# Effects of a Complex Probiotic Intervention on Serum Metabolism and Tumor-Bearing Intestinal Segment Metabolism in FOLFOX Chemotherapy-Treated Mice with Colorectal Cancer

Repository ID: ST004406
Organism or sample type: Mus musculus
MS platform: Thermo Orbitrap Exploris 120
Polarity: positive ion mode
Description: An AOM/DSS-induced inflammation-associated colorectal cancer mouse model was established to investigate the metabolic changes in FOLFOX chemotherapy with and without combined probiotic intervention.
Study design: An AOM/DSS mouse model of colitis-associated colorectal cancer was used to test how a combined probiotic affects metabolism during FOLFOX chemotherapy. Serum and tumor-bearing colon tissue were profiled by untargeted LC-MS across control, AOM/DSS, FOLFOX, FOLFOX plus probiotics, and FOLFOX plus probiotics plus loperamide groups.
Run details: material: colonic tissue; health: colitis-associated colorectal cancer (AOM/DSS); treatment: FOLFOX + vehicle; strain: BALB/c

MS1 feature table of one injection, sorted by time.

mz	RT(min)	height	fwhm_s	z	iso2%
347.167	4.12	2.7e5	4	-	-
500.314	4.12	2.5e5	3	2	-
627.175	4.12	2.2e5	3	-	-
568.140	4.13	1.2e6	4	1	9
345.213	4.13	1.1e6	6	1	-
289.187	4.13	1.0e6	4	-	-
233.113	4.13	6.3e5	3	-	-
274.990	4.13	5.4e5	9	-	-
212.043	4.13	4.6e5	3	-	-
590.120	4.13	3.2e5	4	-	-
238.135	4.13	2.8e5	4	-	-
550.127	4.13	2.7e5	4	-	-
428.262	4.13	2.6e5	6	-	-
273.119	4.13	2.3e5	5	-	-
391.194	4.13	2.2e5	3	-	-
313.064	4.15	2.2e6	3	-	-
584.159	4.15	1.7e6	3	1	-
563.230	4.15	1.6e6	3	1	-
546.203	4.15	1.4e6	3	1	-
291.082	4.15	1.2e6	3	-	-
315.080	4.15	1.2e6	3	-	-
329.038	4.15	1.1e6	2	-	-
475.263	4.15	8.2e5	4	1	-
375.199	4.15	4.2e5	3	-	-
290.964	4.15	3.4e5	9	-	-
432.222	4.15	2.6e5	8	-	-
330.854	4.15	2.6e5	3	-	-
495.778	4.15	2.4e5	4	2	-
574.320	4.15	2.4e5	4	-	-
293.098	4.15	2.3e5	3	-	-
331.045	4.15	2.2e5	3	-	-
234.145	4.16	2.1e6	5	1	-
489.115	4.16	2.0e6	3	1	-
400.230	4.16	3.3e5	11	-	-
511.097	4.16	3.0e5	3	-	-
422.225	4.16	2.7e5	4	-	-
270.169	4.16	2.5e5	6	-	-
377.053	4.17	7.1e5	3	-	-
404.227	4.17	4.8e5	9	-	-
238.038	4.17	2.3e5	3	-	-
182.058	4.17	2.2e5	4	-	-
247.094	4.18	2.3e6	7	-	-
361.079	4.18	1.9e6	3	1	14
339.097	4.18	1.9e6	3	1	-
174.135	4.18	9.8e5	8	1	-
345.071	4.18	8.0e5	6	1	-
447.068	4.18	6.7e5	3	-	-
204.087	4.18	5.9e5	6	-	-
357.225	4.18	4.2e5	9	1	-
383.061	4.18	2.8e5	3	-	-
112.050	4.18	2.4e5	25	-	-
374.215	4.19	1.1e6	10	1	-
343.234	4.19	6.8e5	7	1	-
146.165	4.19	6.8e5	22	-	-
476.247	4.19	5.6e5	4	-	-
428.176	4.19	5.2e5	4	-	-
450.159	4.19	4.9e5	4	1	-
386.240	4.19	4.9e5	8	1	-
544.284	4.19	3.5e5	4	1	-
323.169	4.19	2.9e5	4	-	-
333.177	4.19	2.3e5	4	-	-
356.076	4.20	1.2e6	3	-	-
349.055	4.20	7.8e5	6	1	-
331.198	4.20	5.8e5	7	-	-
417.246	4.20	5.2e5	4	-	-
378.058	4.20	3.7e5	4	-	-
137.046	4.20	2.6e5	46	-	-
343.209	4.22	2.2e6	11	1	-
371.037	4.22	3.8e5	5	-	-
275.171	4.23	1.8e6	9	1	-
284.053	4.23	1.3e6	4	1	-
262.140	4.23	9.1e5	7	-	-
308.102	4.23	9.1e5	4	-	-
324.046	4.23	8.1e5	8	-	-
375.199	4.23	6.6e5	3	-	-
259.093	4.23	6.5e5	3	-	-
531.293	4.23	5.9e5	4	2	-
302.064	4.23	5.0e5	6	-	-
407.229	4.23	4.0e5	5	1	-
443.261	4.23	2.6e5	5	-	-
340.020	4.23	2.4e5	7	-	-
361.183	4.24	4.8e5	4	-	-
402.235	4.24	2.5e5	6	-	-
486.115	4.24	2.3e5	4	-	-
289.162	4.25	2.1e6	5	1	8
263.087	4.25	8.4e5	4	-	-
140.093	4.25	6.0e5	9	-	-
503.258	4.25	3.0e5	4	-	-
346.208	4.26	1.4e6	5	1	-
299.085	4.26	1.2e6	4	-	-
72.081	4.26	1.2e6	23	-	-
89.107	4.26	7.9e5	23	-	-
397.256	4.26	6.5e5	6	1	-
484.117	4.26	5.5e5	4	-	-
315.059	4.26	4.9e5	4	-	-
245.077	4.26	4.5e5	3	-	-
390.210	4.26	3.8e5	8	-	-
319.161	4.26	3.8e5	4	-	-
432.221	4.26	3.2e5	4	-	-
474.267	4.26	3.1e5	4	-	-
321.067	4.26	2.7e5	3	-	-
106.086	4.26	2.6e5	52	-	-
120.081	4.26	2.2e5	52	-	-
175.119	4.28	2.7e6	24	1	-
314.121	4.28	6.2e5	6	-	-
249.072	4.28	4.2e5	4	-	-
298.137	4.28	2.7e5	4	-	-
258.145	4.28	2.5e5	6	-	-
428.037	4.29	1.3e6	5	1	-
110.071	4.29	9.6e5	25	-	-
246.181	4.29	4.4e5	6	-	-
690.353	4.29	3.9e5	4	1	-
143.081	4.29	3.5e5	35	-	-
450.019	4.29	3.4e5	5	-	-
347.193	4.29	3.3e5	5	-	-
340.081	4.29	3.0e5	4	-	-
345.680	4.29	2.7e5	4	-	-
487.255	4.29	2.7e5	4	-	-
122.081	4.31	1.0e6	46	-	-
324.059	4.31	8.9e5	5	1	-
200.953	4.31	5.7e5	5	-	-
346.041	4.31	3.3e5	5	-	-
480.280	4.31	2.9e5	3	2	-
216.927	4.31	2.7e5	4	-	-
784.457	4.31	2.5e5	4	2	-
891.076	4.31	2.3e5	3	-	-
891.477	4.31	2.1e5	2	-	-
204.134	4.32	2.2e6	6	1	-
574.809	4.32	1.6e6	4	2	-
266.160	4.32	5.4e5	5	-	-
997.009	4.32	5.2e5	3	2	-
313.029	4.32	4.3e5	5	-	-
318.177	4.32	3.2e5	11	-	-
346.183	4.32	2.9e5	6	-	-
273.037	4.32	2.6e5	6	-	-
332.193	4.33	6.1e5	6	-	-
530.773	4.33	5.9e5	3	-	-
785.890	4.33	4.7e5	2	-	-
219.005	4.33	4.2e5	5	-	-
636.284	4.33	3.6e5	3	-	-
539.290	4.35	6.9e5	4	2	-
874.440	4.35	3.6e5	3	3	-
656.332	4.35	2.7e5	3	-	-
656.583	4.35	2.6e5	3	-	-
405.174	4.35	2.3e5	3	-	-
388.219	4.36	5.4e5	4	-	-
362.203	4.36	5.1e5	4	-	-
313.112	4.36	4.9e5	3	-	-
364.065	4.36	4.9e5	6	1	-
372.224	4.36	2.7e5	7	-	-
532.284	4.36	2.5e5	4	-	-
473.272	4.36	2.2e5	5	-	-
262.176	4.37	2.4e6	3	1	-
261.156	4.37	1.2e6	4	1	-
756.869	4.37	8.5e5	3	2	-
745.878	4.37	3.1e5	3	2	-
754.392	4.37	2.5e5	3	2	-
319.161	4.37	2.4e5	3	-	-
376.194	4.38	5.5e5	6	-	-
433.204	4.38	5.4e5	3	-	-
727.027	4.38	2.8e5	3	3	-
449.077	4.39	6.7e5	5	1	-
771.875	4.39	6.5e5	3	2	-
690.347	4.39	5.5e5	3	2	-
457.252	4.39	3.5e5	5	-	-
467.253	4.39	3.1e5	6	2	-
769.397	4.39	3.0e5	3	2	-
760.884	4.39	2.6e5	3	-	-
465.052	4.39	2.2e5	5	-	-
427.095	4.40	2.6e6	7	1	8
399.145	4.40	1.3e6	4	1	-
690.597	4.40	6.3e5	3	2	-
488.258	4.40	4.3e5	4	-	-
390.198	4.40	2.9e5	3	-	-
149.128	4.42	1.1e6	4	-	-
223.082	4.42	9.1e5	8	1	-
243.026	4.42	7.7e5	8	-	-
305.001	4.42	7.2e5	12	-	-
320.975	4.42	5.5e5	9	-	-
541.298	4.42	4.5e5	4	1	-
315.080	4.42	4.2e5	6	-	-
88.076	4.42	3.8e5	42	-	-
543.049	4.42	2.8e5	4	-	-
351.662	4.42	2.4e5	3	-	-
205.118	4.42	2.3e5	4	-	-
283.019	4.43	2.6e6	5	1	-
261.037	4.43	8.9e5	8	1	-
225.016	4.43	5.9e5	4	-	-
278.063	4.43	5.7e5	4	-	-
170.058	4.43	5.7e5	10	-	-
298.993	4.43	5.5e5	4	-	-
419.225	4.43	5.3e5	4	1	-
489.231	4.43	4.0e5	5	2	-
142.948	4.43	3.6e5	6	-	-
402.979	4.43	3.5e5	4	-	-
521.067	4.43	3.3e5	4	-	-
718.378	4.43	3.2e5	3	3	-
207.005	4.43	2.6e5	4	-	-
127.039	4.43	2.6e5	4	-	-
567.281	4.45	2.4e5	3	-	-
